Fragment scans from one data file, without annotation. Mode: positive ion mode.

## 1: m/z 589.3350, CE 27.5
very strong: [589.3344]
weak: [54.0098; 69.3021; 69.3062; 98.2349; 130.0153]

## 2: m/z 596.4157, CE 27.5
very strong: [177.0547]
strong: [145.0286; 533.3468]
medium: [117.0338]
weak: [149.0595]

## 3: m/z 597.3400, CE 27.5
very strong: [597.3394]
weak: [278.1574; 353.2672; 505.1166; 509.7829; 576.4645]

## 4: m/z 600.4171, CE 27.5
very strong: [105.0707; 119.0860; 145.1007; 165.0914; 221.1540; 440.2923; 520.3539; 600.4225]
strong: [91.0548; 143.0867]

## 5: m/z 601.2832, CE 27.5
very strong: [431.1891]
medium: [416.2073; 601.2838]
weak: [432.1942]

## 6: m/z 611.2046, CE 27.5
very strong: [611.2050]
weak: [69.9319; 69.9352; 73.0477; 91.0580; 121.0650; 280.2628; 286.0100; 356.0726; 518.0960]

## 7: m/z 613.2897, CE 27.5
very strong: [98.9759; 293.0543; 317.1788; 553.2686]
strong: [56.9657; 112.9914; 116.9862; 131.0017; 158.9966; 177.0071]

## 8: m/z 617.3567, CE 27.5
very strong: [391.2518; 409.2624; 465.2890; 483.2993]
strong: [335.2256; 353.2362; 379.2521; 427.2733]
medium: [56.9657; 361.2411]

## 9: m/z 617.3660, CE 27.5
very strong: [617.3655]
weak: [69.1376; 87.0447]

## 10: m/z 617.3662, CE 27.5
very strong: [617.3657]
weak: [98.9194; 353.2362; 391.2534; 409.2630; 427.2738; 465.2901; 483.3008]

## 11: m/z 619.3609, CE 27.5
very strong: [619.3640]
weak: [67.0550; 79.0547; 81.0705; 91.0549; 93.0705; 107.0859; 121.1015; 145.1009; 311.2569]

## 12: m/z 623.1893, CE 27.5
very strong: [623.1884]
weak: [57.0634; 110.1493; 113.1395; 124.0417; 329.3108; 621.1774]

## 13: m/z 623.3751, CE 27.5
very strong: [541.3711]
medium: [542.3752]

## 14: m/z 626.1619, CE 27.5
very strong: [360.0978]
strong: [172.0394; 301.0844; 378.1083]
medium: [132.0446; 300.0769; 361.1007]
weak: [85.0291; 162.1278; 232.1693]

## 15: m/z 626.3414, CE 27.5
very strong: [104.1074; 544.3371]
strong: [86.0971; 463.2197; 485.2642]
medium: [146.9817; 203.0079; 262.0813; 339.2892]
weak: [71.0738]

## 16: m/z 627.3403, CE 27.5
very strong: [296.1855]

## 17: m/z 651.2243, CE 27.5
very strong: [261.0547; 447.1340]
strong: [192.0332; 279.0652]
medium: [56.9656; 174.0227; 215.0491; 217.0648; 235.0751; 430.1071]

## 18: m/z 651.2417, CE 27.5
very strong: [651.2411]
weak: [84.0820; 91.0551; 207.0664; 212.9679; 410.1355; 425.1214; 440.1451; 472.1789; 636.2136]

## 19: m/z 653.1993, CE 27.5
very strong: [653.2034]
strong: [205.0476]
medium: [67.8830; 70.0659; 84.0813; 85.0291; 122.0055; 163.0390; 559.0016; 575.4427]

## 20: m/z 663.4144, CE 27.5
very strong: [351.1839; 369.1947; 663.4172]
strong: [257.0697; 258.0775; 333.1733]
medium: [56.9647; 229.0744; 276.0882; 392.2105]

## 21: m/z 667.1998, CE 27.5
very strong: [205.0471; 667.1982]
strong: [280.2271]
medium: [72.0815; 472.1347]

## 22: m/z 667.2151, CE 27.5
very strong: [667.2151]
weak: [128.0633; 129.0710; 157.0651; 355.1837; 357.2022; 369.1973; 372.2189; 382.4021; 543.0063]

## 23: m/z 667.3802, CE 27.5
very strong: [296.1856]

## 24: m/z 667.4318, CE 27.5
very strong: [280.2270]

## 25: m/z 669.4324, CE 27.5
very strong: [357.2013]

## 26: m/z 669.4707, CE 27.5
very strong: [669.4708]
medium: [317.2082]
weak: [67.0549; 81.0704; 98.9381; 370.8259; 489.5778]

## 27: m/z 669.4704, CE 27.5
very strong: [669.4698]
weak: [72.0626; 194.8806; 230.0224; 281.2050]

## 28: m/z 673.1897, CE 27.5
very strong: [673.1887]
medium: [559.1495]
weak: [56.9658; 70.0660; 98.9761; 128.9865; 219.0186; 237.0287; 415.1068; 577.1590]

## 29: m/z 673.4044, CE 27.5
very strong: [354.1906; 354.2284]
strong: [248.1646; 336.2173]
medium: [84.0815; 136.1122; 210.1490; 322.2016; 336.1800]
weak: [355.1943]

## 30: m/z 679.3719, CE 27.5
very strong: [322.2011]
medium: [248.1646]

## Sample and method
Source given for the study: Stemona japonica
Mass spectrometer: Q Exactive
Title: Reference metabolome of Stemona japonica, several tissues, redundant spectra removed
